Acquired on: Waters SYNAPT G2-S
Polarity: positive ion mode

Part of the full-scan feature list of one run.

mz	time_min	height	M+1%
251.197	6.85	4.2e3	-
354.130	6.85	4.2e3	-
269.223	6.85	3.5e3	-
409.215	6.85	3.5e3	-
413.260	6.85	2.7e3	23
287.233	6.85	2.5e3	-
321.163	6.85	2.4e3	-
261.106	6.91	8.9e3	-
415.188	6.91	5.0e3	-
455.218	6.91	2.9e3	-
291.117	6.91	2.3e3	-
328.244	6.99	1.7e5	17
255.208	6.99	1.3e5	-
467.146	6.99	4.0e4	-
273.218	6.99	2.9e4	-
209.115	6.99	2.6e4	-
437.208	6.99	1.5e4	25
340.244	6.99	1.4e4	29
215.177	6.99	9.0e3	-
199.146	6.99	8.5e3	-
479.218	6.99	8.0e3	-
251.125	6.99	7.6e3	-
145.100	6.99	5.7e3	-
173.131	6.99	4.4e3	-
203.177	6.99	4.0e3	-
493.235	6.99	2.6e3	-
213.161	6.99	2.5e3	-
523.280	7.05	4.4e3	-
511.244	7.05	3.0e3	-
301.212	7.05	2.5e3	25
414.295	7.13	7.0e4	-
161.131	7.13	5.3e3	-
513.259	7.19	1.3e4	31
355.258	7.19	4.4e3	-
279.229	7.19	4.1e3	-
342.260	7.27	2.4e4	18
271.185	7.33	7.6e3	-
288.286	7.39	7.6e4	17
416.311	7.39	6.3e4	-
245.076	7.46	2.5e3	-
493.269	7.52	3.8e3	31
449.245	7.52	2.3e3	36
209.115	7.60	1.7e5	-
376.255	7.66	1.1e5	-
316.317	7.74	1.6e4	-
421.214	7.74	4.7e3	-
285.200	7.93	1.3e4	-
337.231	7.99	2.6e3	-
337.100	8.07	3.4e3	17
307.184	8.07	2.9e3	-
359.236	8.12	4.1e4	-
332.327	8.12	2.1e4	-
139.987	8.12	3.1e3	-
241.175	8.20	1.0e4	-
289.151	8.40	3.2e3	-
365.131	8.59	5.9e4	19
381.104	8.59	3.4e3	-
335.215	8.59	2.8e3	-
335.121	8.67	3.2e5	-
351.095	8.67	5.8e4	-
149.022	8.67	4.4e3	-
580.997	8.67	4.3e3	-
313.232	8.67	4.0e3	-
623.371	8.67	2.7e3	-
507.287	8.73	8.3e3	-
727.423	8.73	5.2e3	-
527.286	8.73	3.5e3	-
535.321	8.73	3.3e3	-
301.137	8.79	4.3e4	-
661.384	8.79	2.1e4	-
639.371	8.79	1.6e4	-
617.359	8.79	5.9e3	-
317.111	8.79	2.5e3	-
551.320	8.87	1.3e4	-
573.334	8.87	5.5e3	54
537.296	8.87	4.1e3	-
482.806	8.87	2.9e3	-
570.857	8.87	2.5e3	-
727.450	8.92	4.7e3	-
639.399	9.00	2.2e4	-
551.348	9.00	1.8e4	-
683.424	9.00	9.7e3	42
327.247	9.00	6.1e3	-
507.322	9.00	6.1e3	-
283.220	9.00	5.3e3	19
678.470	9.00	3.6e3	-
313.210	9.00	2.9e3	-
331.221	9.06	7.3e3	-
375.246	9.06	7.1e3	16
419.272	9.06	4.8e3	-
463.299	9.06	4.7e3	-
309.201	9.14	1.0e4	-
297.237	9.20	1.9e4	18
341.262	9.26	9.5e3	19
385.287	9.34	4.3e3	21
184.887	9.34	3.4e3	14
311.252	9.47	6.2e4	16
355.277	9.53	2.4e4	19
256.260	9.53	4.8e3	-
399.302	9.61	7.9e3	22
